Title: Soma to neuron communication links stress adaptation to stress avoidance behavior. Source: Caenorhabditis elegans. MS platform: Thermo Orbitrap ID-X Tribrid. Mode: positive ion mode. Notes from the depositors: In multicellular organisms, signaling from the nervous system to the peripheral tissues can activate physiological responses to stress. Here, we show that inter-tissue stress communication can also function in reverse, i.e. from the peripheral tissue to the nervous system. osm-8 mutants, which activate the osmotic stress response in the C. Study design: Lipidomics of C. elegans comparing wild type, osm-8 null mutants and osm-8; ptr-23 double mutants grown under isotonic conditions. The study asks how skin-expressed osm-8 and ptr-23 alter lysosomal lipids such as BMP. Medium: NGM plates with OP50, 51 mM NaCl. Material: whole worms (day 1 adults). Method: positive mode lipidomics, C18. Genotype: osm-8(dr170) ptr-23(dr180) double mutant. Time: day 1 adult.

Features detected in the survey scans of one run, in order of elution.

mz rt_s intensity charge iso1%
846.714 1067 1.5e6 - -
683.666 1067 8.2e5 1 51
725.713 1067 5.6e5 1 51
696.661 1067 3.5e5 - -
480.280 1067 1.5e5 - -
657.543 1069 4.4e5 1 52
680.618 1069 3.5e5 1 44
730.598 1069 2.5e5 1 52
860.718 1070 5.4e5 - -
692.616 1072 1.0e6 1 44
654.567 1072 5.9e5 1 40
715.692 1072 5.2e5 - -
796.623 1072 4.6e5 - -
682.598 1072 3.0e5 - -
626.572 1072 2.3e5 1 46
654.639 1073 9.1e5 - -
596.561 1073 8.5e5 1 32
877.736 1073 4.6e5 - -
810.681 1073 4.2e5 1 60
728.640 1073 4.0e5 - -
626.608 1073 3.9e5 - -
756.671 1073 3.8e5 - -
744.613 1073 3.5e5 1 49
873.750 1073 3.4e5 - -
848.726 1073 2.3e5 1 47
760.621 1075 1.6e6 1 51
680.582 1075 1.0e6 1 44
708.614 1075 5.9e5 1 54
850.674 1075 5.7e5 1 53
772.644 1075 1.7e5 - -
844.679 1078 7.3e5 1 52
867.692 1078 4.5e5 1 66
814.632 1078 3.4e5 1 50
818.663 1078 3.2e5 1 46
294.191 1078 2.0e5 - -
678.603 1078 1.6e5 - -
377.228 1078 1.5e5 - -
334.222 1079 3.4e5 - -
593.598 1079 3.4e5 - -
882.699 1079 3.3e5 1 58
306.191 1079 2.8e5 - -
348.238 1079 2.8e5 - -
680.703 1079 1.8e5 - -
860.718 1081 1.5e6 1 57
773.652 1082 1.8e5 1 38
878.740 1084 2.3e5 - -
786.640 1084 1.5e5 - -
674.606 1085 1.6e6 1 42
734.629 1085 9.2e5 1 50
622.613 1085 5.4e5 - -
568.566 1087 3.4e5 1 47
727.566 1088 1.4e6 1 55
640.587 1088 1.2e6 1 40
785.619 1088 1.1e6 - -
756.613 1088 8.4e5 1 48
770.609 1088 6.7e5 1 58
814.671 1088 3.9e5 1 60
645.543 1088 3.0e5 - -
668.619 1088 2.1e5 - -
684.650 1090 1.6e6 1 57
840.765 1090 8.7e5 1 59
796.702 1090 5.0e5 - -
854.780 1090 4.3e5 - -
842.708 1092 1.4e6 1 57
600.556 1092 1.4e6 - -
696.614 1092 1.0e6 1 49
694.598 1092 5.7e5 - -
824.614 1092 2.3e5 - -
364.233 1093 5.3e5 1 18
376.233 1093 4.4e5 1 22
446.275 1093 2.4e5 - -
614.572 1093 2.4e5 - -
390.285 1093 2.3e5 - -
316.212 1093 2.2e5 - -
738.660 1093 1.9e5 - -
540.535 1093 1.6e5 - -
640.624 1093 1.6e5 - -
432.295 1095 4.7e5 - -
404.264 1095 4.7e5 1 25
450.306 1095 3.7e5 - -
490.337 1095 3.6e5 - -
418.280 1095 3.3e5 1 21
374.254 1095 3.2e5 - -
406.280 1095 3.1e5 - -
422.275 1095 3.1e5 - -
402.285 1095 2.9e5 - -
360.238 1095 2.8e5 - -
434.275 1095 2.7e5 - -
488.322 1095 2.6e5 - -
402.249 1095 2.4e5 - -
432.259 1095 2.3e5 - -
522.327 1095 2.3e5 1 32
476.285 1095 2.3e5 - -
478.301 1095 2.2e5 - -
376.269 1095 2.2e5 - -
444.295 1095 2.0e5 - -
372.274 1095 2.0e5 - -
504.317 1095 1.9e5 - -
344.243 1095 1.9e5 - -
430.280 1095 1.9e5 - -
466.301 1095 1.8e5 - -
518.332 1095 1.8e5 - -
480.317 1095 1.8e5 - -
372.238 1095 1.7e5 - -
578.353 1095 1.5e5 - -
374.290 1095 1.4e5 - -
859.726 1096 1.6e6 1 58
709.718 1096 9.3e5 - -
647.423 1096 8.5e5 1 43
1326.222 1096 6.9e5 1 77
714.624 1096 6.6e5 1 59
448.290 1096 5.3e5 - -
817.716 1096 5.2e5 1 42
392.264 1096 4.2e5 1 20
352.233 1096 4.1e5 - -
380.228 1096 3.8e5 - -
464.285 1096 3.4e5 - -
644.595 1096 3.1e5 - -
436.254 1096 2.9e5 - -
474.306 1096 2.1e5 - -
416.264 1096 2.1e5 - -
368.228 1096 2.1e5 - -
290.196 1096 2.0e5 - -
474.342 1096 1.8e5 - -
424.254 1096 1.7e5 - -
548.379 1096 1.6e5 - -
366.249 1096 1.6e5 - -
506.296 1096 1.6e5 - -
336.238 1096 1.5e5 - -
550.322 1096 1.5e5 - -
832.679 1096 1.4e5 - -
1304.240 1098 1.2e6 1 108
742.692 1098 1.0e6 1 61
604.602 1098 9.9e5 1 38
710.677 1098 9.4e5 1 48
655.644 1098 3.5e5 - -
679.587 1098 2.0e5 - -
725.665 1099 1.7e6 1 54
768.707 1099 9.4e5 1 56
740.676 1099 7.8e5 - -
809.484 1099 7.7e5 1 56
812.770 1099 6.8e5 1 53
783.718 1099 5.5e5 - -
747.648 1099 5.3e5 - -
732.613 1099 4.5e5 1 45
742.657 1099 2.5e5 1 53
760.645 1099 1.9e5 - -
697.598 1101 3.1e5 - -
719.579 1101 2.2e5 1 45
829.715 1102 1.1e6 1 48
748.645 1102 1.0e6 1 51
864.689 1102 4.1e5 1 60
706.632 1102 3.5e5 - -
624.592 1102 2.4e5 - -
761.641 1102 2.0e5 - -
887.767 1102 1.6e5 - -
920.709 1102 1.5e5 - -
828.648 1105 2.2e5 1 46
874.733 1107 4.3e5 1 56
744.613 1107 2.3e5 - -
682.598 1108 9.7e5 1 45
710.629 1108 4.2e5 1 48
567.571 1108 4.2e5 - -
666.603 1110 2.3e5 1 47
656.582 1110 2.1e5 - -
624.592 1111 3.0e5 - -
828.692 1111 3.0e5 - -
878.663 1113 3.0e5 1 60
891.752 1113 2.1e5 1 64
636.629 1114 1.6e6 1 45
699.553 1114 9.3e5 1 45
720.613 1114 9.2e5 1 51
688.621 1114 8.2e5 1 44
764.676 1114 6.4e5 - -
746.629 1114 5.3e5 1 49
812.655 1114 4.6e5 1 58
711.697 1114 3.9e5 - -
753.744 1114 3.9e5 - -
735.624 1114 3.2e5 - -
840.686 1114 3.2e5 1 57
778.692 1114 3.0e5 - -
758.629 1114 2.3e5 1 52
842.702 1114 2.2e5 - -
858.694 1114 1.9e5 1 61
826.749 1116 1.4e6 1 54
797.697 1116 8.4e5 1 46
761.626 1116 7.1e5 - -
840.764 1116 6.1e5 - -
698.665 1117 1.5e6 1 46
856.723 1117 8.2e5 1 54
624.629 1119 1.1e6 1 47
1126.747 1119 3.2e5 - -
654.639 1121 6.9e5 - -
843.731 1121 3.9e5 1 50
688.621 1124 1.4e6 1 46
711.697 1124 5.6e5 - -
872.676 1124 5.0e5 1 52
753.744 1124 4.6e5 - -
618.618 1125 1.1e6 1 46
658.611 1125 8.6e5 1 50
723.734 1125 7.0e5 1 53
694.682 1125 4.0e5 1 43
936.707 1125 3.9e5 1 72
681.686 1125 3.4e5 - -
737.749 1125 3.4e5 - -
831.731 1125 1.7e5 1 63
756.671 1127 5.6e5 1 50
816.647 1127 4.5e5 1 48
720.647 1128 4.1e5 1 44
682.598 1130 9.0e5 1 48
713.569 1130 7.3e5 1 53
778.692 1130 5.8e5 1 52
1030.783 1130 5.0e5 1 69
749.639 1130 4.3e5 1 50
1004.767 1130 3.5e5 - -
792.707 1130 2.0e5 - -
721.617 1130 1.8e5 - -
656.582 1130 1.5e5 - -
860.676 1131 3.6e5 - -
739.671 1131 2.9e5 1 49
888.747 1131 2.9e5 - -
639.603 1133 1.4e6 1 43
603.532 1133 1.2e6 1 42
698.645 1133 9.9e5 1 53
726.676 1133 6.4e5 1 56
624.592 1133 5.7e5 - -
683.674 1133 3.8e5 - -
768.722 1133 3.2e5 - -
810.660 1133 1.9e5 - -
640.624 1133 1.9e5 - -
638.608 1134 1.8e5 - -
772.645 1136 3.5e5 1 53
800.676 1136 1.6e5 - -
886.691 1137 8.3e5 1 72
914.723 1137 3.6e5 - -
798.718 1137 2.8e5 - -
662.644 1139 9.4e5 - -
990.754 1140 9.3e5 - -
848.676 1140 2.3e5 1 82
830.663 1140 1.6e5 1 62
912.765 1140 1.5e5 1 55
750.660 1142 1.2e6 1 54
712.681 1142 1.1e6 1 54
838.681 1142 6.1e5 1 52
700.624 1142 5.6e5 1 52
1018.783 1142 4.6e5 1 72
792.707 1142 3.7e5 - -
802.611 1143 4.3e5 1 58
609.582 1143 3.3e5 - -
727.585 1143 2.9e5 - -
762.661 1145 6.3e5 1 50
798.754 1145 3.9e5 1 58
688.624 1145 3.3e5 - -
739.585 1145 2.3e5 1 46
874.692 1146 5.0e5 1 66
766.692 1146 3.0e5 - -
701.569 1146 2.7e5 - -
784.644 1146 2.7e5 1 39
912.707 1146 2.6e5 1 65
662.644 1148 1.5e6 1 47
702.637 1148 8.2e5 1 47
642.603 1148 7.8e5 1 45
628.587 1148 6.6e5 - -
607.566 1148 4.7e5 - -
647.558 1148 3.9e5 - -
725.713 1148 3.4e5 - -
864.765 1148 2.7e5 1 60
767.760 1148 2.5e5 - -
836.676 1148 2.1e5 1 57
650.644 1150 1.4e6 1 51
812.654 1150 5.8e5 1 67
674.645 1150 2.5e5 - -
683.675 1150 2.5e5 - -
596.597 1150 2.2e5 1 33
810.660 1150 2.2e5 1 60
712.681 1151 1.3e6 1 54
760.645 1151 5.8e5 1 52
626.608 1153 4.1e5 - -
856.679 1153 3.3e5 1 56
926.781 1153 1.6e5 1 61
750.660 1154 1.4e6 1 51
862.692 1154 5.0e5 1 62
727.584 1154 3.1e5 1 61
902.722 1156 1.7e5 1 57
938.723 1157 1.2e6 1 61
966.750 1157 3.8e5 1 74
900.765 1157 2.2e5 1 57
753.600 1159 5.7e5 1 51
798.660 1159 5.0e5 1 54
818.723 1159 3.7e5 1 60
789.672 1159 3.6e5 - -
710.629 1160 1.1e6 1 48
784.718 1160 9.5e5 1 66
755.665 1160 7.9e5 - -
719.595 1160 6.7e5 - -
798.733 1160 4.0e5 - -
698.631 1160 2.0e5 - -
964.739 1162 1.3e6 1 72
676.660 1162 7.8e5 - -
824.676 1162 7.4e5 1 59
812.733 1162 4.0e5 1 45
992.770 1162 4.0e5 1 87
852.707 1162 2.5e5 - -
862.749 1162 2.3e5 1 73
739.664 1162 1.9e5 - -
751.663 1163 6.7e5 - -
1008.799 1163 4.0e5 1 58
926.723 1163 3.3e5 1 77
802.692 1163 3.2e5 - -
918.811 1163 2.7e5 - -
928.796 1163 2.6e5 - -
362.254 1163 1.5e5 - -
774.660 1165 1.0e6 - -
890.780 1165 8.9e5 1 59
928.738 1165 7.4e5 1 71
786.660 1165 6.9e5 1 65
792.707 1165 4.6e5 1 52
700.660 1165 3.6e5 - -
726.696 1165 2.9e5 - -
982.783 1165 2.3e5 1 87
386.254 1165 2.1e5 - -
436.290 1165 1.4e5 - -
896.748 1166 9.2e5 1 86
868.717 1166 8.3e5 1 81
662.645 1166 4.4e5 1 56
690.676 1166 2.9e5 1 58
732.722 1166 2.8e5 - -
870.694 1166 2.2e5 - -
812.675 1168 1.4e6 - -
652.660 1168 6.4e5 - -
850.691 1168 5.6e5 1 65
664.624 1168 3.3e5 1 49
914.781 1168 3.1e5 1 52
692.655 1168 2.8e5 - -
386.290 1168 1.9e5 - -
682.671 1168 1.8e5 - -
1032.799 1169 7.5e5 1 72
965.742 1171 8.1e5 - -
844.678 1171 2.1e5 1 65
934.878 1171 1.7e5 - -
726.697 1172 9.6e5 1 51
664.660 1172 7.7e5 1 55
776.676 1174 1.0e6 - -
813.680 1174 5.8e5 - -
775.664 1174 5.6e5 - -
753.600 1174 3.6e5 - -
702.639 1174 1.6e5 - -
914.723 1175 1.7e6 1 69
764.677 1175 1.6e6 1 57
904.796 1175 5.2e5 1 65
741.600 1175 4.3e5 1 42
806.723 1175 4.2e5 1 61
879.784 1175 2.2e5 - -
919.678 1175 1.4e5 - -
726.676 1177 1.3e6 - -
718.671 1177 9.8e5 1 47
752.676 1177 8.9e5 1 49
828.705 1177 6.6e5 - -
760.717 1177 5.7e5 - -
710.629 1177 4.8e5 1 54
650.644 1177 4.1e5 - -
916.796 1177 4.0e5 - -
888.764 1177 3.8e5 1 63
794.723 1177 3.0e5 1 58
731.665 1177 2.8e5 - -
729.600 1177 2.5e5 - -
720.722 1177 2.4e5 - -
673.612 1177 1.8e5 - -
805.631 1177 1.7e5 - -
684.613 1178 2.5e5 - -
881.662 1178 1.5e5 1 58
876.707 1180 1.6e6 1 60
996.799 1180 5.7e5 1 70
746.738 1181 1.4e6 1 56
626.608 1181 1.1e6 - -
968.770 1181 9.9e5 1 78
654.639 1181 9.2e5 - -
696.686 1181 7.6e5 - -
609.581 1181 7.0e5 - -
760.754 1181 6.5e5 - -
717.687 1181 6.3e5 - -
858.694 1181 4.6e5 1 54
945.694 1181 3.4e5 - -
926.780 1181 1.8e5 1 63
678.677 1183 6.0e5 1 46
767.615 1184 1.6e6 1 41
803.687 1184 1.2e6 1 41
846.754 1184 1.0e6 1 53
902.780 1184 5.8e5 1 65
892.796 1184 4.9e5 1 59
970.818 1184 3.1e5 - -
652.624 1184 2.9e5 1 45
866.780 1184 2.7e5 - -
864.764 1184 2.6e5 - -
931.814 1184 2.2e5 - -
930.753 1186 1.2e6 1 65
812.676 1186 8.3e5 - -
728.655 1186 5.4e5 - -
876.764 1186 3.5e5 1 70
907.678 1186 3.3e5 1 60
